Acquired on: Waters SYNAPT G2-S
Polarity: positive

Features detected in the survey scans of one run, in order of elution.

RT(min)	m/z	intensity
10.34	111.092	7.4e2
10.34	279.157	3.3e2
10.34	175.035	3.1e2
10.34	123.100	2.1e2
10.42	378.900	7.9e2
10.42	349.270	6.7e2
10.42	245.136	5.2e2
10.42	446.883	4.8e2
10.42	582.863	3.7e2
10.42	488.874	3.4e2
10.42	264.928	2.5e2
10.42	305.160	2.4e2
10.42	561.356	1.7e2
10.42	708.808	1.7e2
10.42	235.094	1.4e2
10.48	152.119	6.6e2
10.48	184.980	3.1e2
10.48	640.820	2.5e2
10.48	181.109	2.3e2
10.48	180.103	2.1e2
10.48	159.968	1.6e2
10.48	240.093	1.2e2
10.56	566.889	8.0e2
10.56	294.939	6.4e2
10.56	273.095	6.3e2
10.56	114.067	6.2e2
10.56	354.288	4.5e2
10.56	692.831	4.4e2
10.56	312.257	3.1e2
10.56	277.103	2.5e2
10.56	335.220	1.9e2
10.56	110.062	1.7e2
10.56	206.129	1.5e2
10.56	399.308	1.4e2
10.61	123.092	1.3e3
10.61	315.179	9.1e2
10.61	151.087	3.2e2
10.61	838.836	3.1e2
10.61	191.129	3.0e2
10.61	214.113	2.3e2
10.61	120.081	2.2e2
10.61	326.378	2.2e2
10.61	776.797	2.2e2
10.61	175.123	1.9e2
10.61	206.190	1.6e2
10.69	271.188	1.1e3
10.69	429.240	8.9e2
10.69	215.089	8.5e2
10.69	216.129	6.3e2
10.69	150.128	5.0e2
10.69	155.154	3.2e2
10.69	141.104	2.5e2
10.69	760.821	2.5e2
10.69	262.180	2.1e2
10.69	479.338	1.5e2
10.75	553.380	1.4e3
10.75	158.097	8.0e2
10.75	157.084	5.7e2
10.75	144.082	4.9e2
10.75	153.114	4.2e2
10.75	745.593	4.0e2
10.75	265.139	3.5e2
10.75	134.097	3.3e2
10.75	373.222	2.9e2
10.75	127.087	2.8e2
10.75	188.119	2.4e2
10.75	686.194	1.7e2
10.75	145.106	1.6e2
10.75	180.081	1.5e2
10.75	361.247	1.5e2
10.75	149.023	1.4e2
10.80	218.108	8.3e2
10.80	282.222	5.0e2
10.80	164.107	4.3e2
10.80	171.064	3.8e2
10.80	634.879	3.5e2
10.80	287.148	2.8e2
10.80	237.111	2.6e2
10.80	192.175	2.5e2
10.80	225.107	1.7e2
10.80	284.332	1.7e2
10.80	329.226	1.6e2
10.80	244.923	1.5e2
10.88	293.172	5.4e2
10.88	139.098	4.3e2
10.88	361.145	3.7e2
10.88	163.124	2.6e2
10.88	168.114	2.5e2
10.88	258.138	2.3e2
10.88	345.187	2.2e2
10.88	182.190	2.1e2
10.88	217.143	1.9e2
10.94	109.077	7.0e2
10.94	130.066	5.4e2
10.94	229.105	5.3e2
10.94	174.939	4.8e2
10.94	277.177	4.4e2
10.94	556.859	3.7e2
10.94	329.157	2.6e2
10.94	263.127	2.3e2
10.94	231.098	1.7e2
10.94	175.955	1.7e2
10.94	339.158	1.6e2
11.02	373.217	2.7e2
11.02	258.901	2.4e2
11.02	760.812	2.0e2
11.07	582.402	1.2e3
11.07	106.951	7.3e2
11.07	221.163	3.7e2
11.07	165.139	3.4e2
11.07	150.977	2.6e2
11.07	650.847	2.5e2
11.07	214.149	1.9e2
11.07	375.252	1.9e2
11.07	772.618	1.9e2
11.15	457.270	1.0e3
11.15	193.132	4.4e2
11.15	249.146	4.3e2
11.15	203.066	4.1e2
11.15	273.132	3.2e2
11.15	172.112	2.5e2
11.15	771.611	2.2e2
11.15	474.940	2.2e2
11.15	225.112	1.9e2
11.15	514.874	1.8e2
11.21	367.153	8.3e2
11.21	329.208	2.8e2
11.21	192.139	2.8e2
11.21	327.179	2.1e2
11.21	284.910	2.0e2
11.21	682.802	1.7e2
11.21	229.081	1.3e2
11.26	457.274	5.8e2
11.26	207.099	3.7e2
11.26	437.872	2.2e2
11.26	786.821	1.9e2
11.26	463.875	1.9e2
11.26	217.132	1.7e2
11.26	214.254	1.7e2
11.34	125.091	8.6e2
11.34	187.095	7.6e2
11.34	611.922	7.4e2
11.34	608.944	6.2e2
11.34	702.861	4.6e2
11.34	269.137	3.5e2
11.34	354.897	3.3e2
11.34	156.081	3.2e2
11.34	611.416	3.2e2
11.34	179.118	3.1e2
11.34	703.547	2.7e2
11.34	189.051	2.7e2
11.34	248.871	2.3e2
11.34	206.191	2.3e2
11.34	394.872	2.2e2
11.34	255.155	1.9e2
11.34	572.835	1.9e2
11.34	246.101	1.5e2
11.34	546.829	1.3e2
11.40	368.870	6.7e2
11.40	317.137	4.5e2
11.40	302.077	3.6e2
11.40	245.138	3.5e2
11.40	373.218	3.5e2
11.40	773.621	2.3e2
11.40	231.062	2.1e2
11.40	214.116	2.1e2
11.48	325.201	1.9e2
11.48	708.809	1.7e2
11.48	164.082	1.7e2
11.48	316.182	1.7e2
11.53	357.148	8.4e2
11.53	493.351	5.0e2
11.53	309.205	2.9e2
11.53	368.424	2.4e2
11.53	329.190	2.4e2
11.53	252.197	2.2e2
11.53	295.151	2.2e2
11.53	651.864	2.1e2
11.53	166.134	2.0e2
11.61	469.387	4.4e2
11.61	455.312	4.1e2
11.61	161.019	3.6e2
11.61	422.882	3.3e2
11.61	172.153	3.1e2
11.61	263.164	2.7e2
11.61	771.603	2.3e2
11.61	235.094	2.0e2
11.61	277.213	1.9e2
11.61	273.135	1.8e2
11.61	323.122	1.7e2
11.61	177.014	1.6e2
11.61	333.335	1.6e2
11.61	443.333	1.2e2
11.67	179.064	1.3e3
11.67	637.967	5.9e2
11.67	349.182	2.8e2
11.67	221.075	2.0e2
11.73	640.446	7.0e2
11.73	611.191	2.3e2
11.73	231.085	2.0e2
11.73	204.126	1.7e2
11.80	233.078	8.2e2
11.80	354.285	6.4e2
11.80	227.955	2.9e2
11.80	329.196	2.9e2
11.80	405.175	2.3e2
11.80	344.865	2.2e2
11.80	192.151	2.1e2
11.80	453.846	2.0e2
11.80	179.127	2.0e2
11.80	326.380	1.7e2
11.80	192.174	1.7e2
11.86	243.120	1.1e3
11.86	355.153	5.2e2
11.86	245.136	5.0e2
11.86	305.156	4.3e2
11.86	139.124	3.5e2
11.86	337.234	2.7e2
11.86	338.105	2.4e2
11.86	195.123	2.0e2
11.86	263.199	1.9e2
11.86	514.870	1.5e2
11.94	190.109	2.7e2
11.94	126.103	1.4e2
12.00	178.159	3.2e2
12.00	165.103	3.2e2
12.00	175.085	3.1e2
12.00	231.147	2.7e2
12.00	259.152	2.5e2
12.00	225.108	2.2e2
12.00	515.893	2.0e2
12.00	293.208	1.7e2
12.00	616.817	1.4e2
12.00	116.053	1.4e2
12.07	469.329	7.0e2
12.07	758.219	4.8e2
12.07	164.119	4.0e2
12.07	152.108	2.2e2
12.07	174.102	2.2e2
12.07	126.086	1.9e2
12.07	373.124	1.9e2
12.07	160.088	1.7e2
12.07	176.143	1.3e2
12.13	302.078	3.2e2
12.13	304.299	3.2e2
12.13	307.151	2.8e2
12.13	207.125	2.8e2
12.13	279.157	2.6e2
12.13	174.091	2.5e2
12.13	283.224	2.5e2
12.13	141.103	2.2e2
12.13	781.146	2.1e2
12.19	251.125	4.7e2
12.19	329.231	3.7e2
12.19	165.139	3.2e2
12.19	779.146	2.5e2
12.19	329.155	2.0e2
12.27	150.091	3.7e2
12.27	151.087	2.8e2
12.27	335.219	2.1e2
12.27	342.269	1.5e2
12.32	194.129	4.0e2
12.32	371.164	2.5e2
12.32	180.067	2.2e2
12.32	168.114	2.0e2
12.32	842.764	1.8e2
12.32	325.200	1.6e2
12.40	201.111	5.8e2
12.40	167.080	4.8e2
12.40	265.145	2.5e2
12.40	277.107	2.3e2
12.40	307.157	2.1e2
12.40	389.250	2.0e2
12.40	268.852	1.2e2
12.46	150.103	6.1e2
12.46	149.083	4.2e2
12.46	412.852	2.8e2
12.46	181.108	2.7e2
12.46	252.873	2.5e2
12.46	429.842	2.4e2
12.46	162.092	1.8e2
12.46	217.085	1.4e2
12.46	402.825	1.3e2
12.53	301.162	8.8e2
12.53	111.092	6.3e2
12.53	157.085	4.5e2
12.53	207.097	3.0e2
12.53	166.109	2.6e2
12.53	685.204	2.6e2
12.53	271.115	2.5e2
12.53	190.134	2.5e2
12.53	233.915	2.3e2
12.53	400.827	1.9e2
12.53	375.250	1.9e2
12.53	299.219	1.6e2
12.53	293.167	1.4e2
12.53	351.155	1.2e2
12.59	257.136	1.5e3
12.59	201.074	1.4e3
12.59	631.114	9.8e2
12.59	271.152	9.1e2
12.59	239.089	7.7e2
12.59	259.915	5.5e2
12.59	175.133	5.4e2
12.59	421.232	5.4e2
12.59	148.113	4.1e2
12.59	147.092	3.7e2
12.59	221.164	3.6e2
12.59	107.061	3.3e2
12.59	698.482	3.0e2
12.59	136.022	2.7e2
12.59	200.238	2.6e2
12.59	295.189	2.4e2
12.59	100.077	2.3e2
12.59	488.871	2.3e2
12.59	443.334	1.9e2
12.59	286.311	1.8e2
12.59	310.835	1.6e2
12.59	214.109	1.6e2
12.59	167.102	1.2e2
12.65	148.087	1.2e3
12.65	162.103	6.9e2
12.65	332.331	5.2e2
12.65	399.179	4.9e2
12.65	282.223	4.8e2
12.65	180.114	3.5e2
12.65	343.172	3.4e2
12.65	130.159	3.2e2
12.65	550.627	3.2e2
12.65	164.107	3.0e2
12.65	136.077	3.0e2
12.65	173.108	2.3e2
12.65	304.300	2.3e2
12.65	308.208	2.1e2
12.65	284.331	2.1e2
12.65	207.125	1.9e2
12.65	269.208	1.8e2
12.65	191.117	1.7e2
12.65	257.173	1.7e2
12.73	287.146	3.7e2
12.73	178.135	3.1e2
12.73	338.108	3.1e2
12.73	126.078	2.9e2
12.73	257.098	2.4e2
12.73	327.825	1.6e2
12.73	275.163	1.5e2
12.78	263.161	2.8e2
12.78	236.164	2.7e2
12.78	326.378	2.5e2
12.78	252.195	2.5e2
12.78	243.085	2.3e2
12.78	273.134	2.0e2
12.78	323.183	1.5e2
12.86	371.163	9.3e2
12.86	235.131	5.1e2
12.86	242.845	2.9e2
12.86	156.080	2.4e2
12.86	167.119	2.0e2
12.92	329.195	3.8e2
12.92	206.130	2.1e2
12.92	229.069	1.8e2
12.92	118.066	1.7e2
12.92	138.066	1.6e2
12.92	202.135	1.5e2
12.92	202.077	1.4e2
13.00	138.103	1.0e3
13.00	289.156	4.6e2
13.00	279.193	4.0e2
13.00	172.113	2.9e2
13.00	280.095	2.9e2
13.00	277.101	2.5e2
13.00	165.102	2.4e2
13.05	185.115	8.2e2
13.05	176.119	4.6e2
13.05	233.912	3.3e2
13.05	307.190	3.1e2
13.05	454.865	2.5e2
13.05	214.254	2.3e2
13.05	120.082	2.0e2
13.11	192.139	2.8e2
13.11	405.175	2.6e2
13.11	399.307	2.4e2
13.11	172.152	2.3e2
13.19	339.157	1.5e3
13.19	393.297	5.2e2
13.19	439.871	4.8e2
13.19	427.846	4.7e2
13.25	128.144	1.3e3
13.25	165.114	1.1e3
13.25	410.856	1.1e3
13.25	146.981	9.6e2
13.25	110.072	9.6e2
13.25	437.874	9.1e2
13.25	252.876	8.5e2
13.25	341.266	8.3e2
13.25	342.868	7.9e2
13.25	178.123	6.9e2
13.25	175.955	6.0e2
13.25	108.081	5.0e2
13.25	344.865	4.0e2
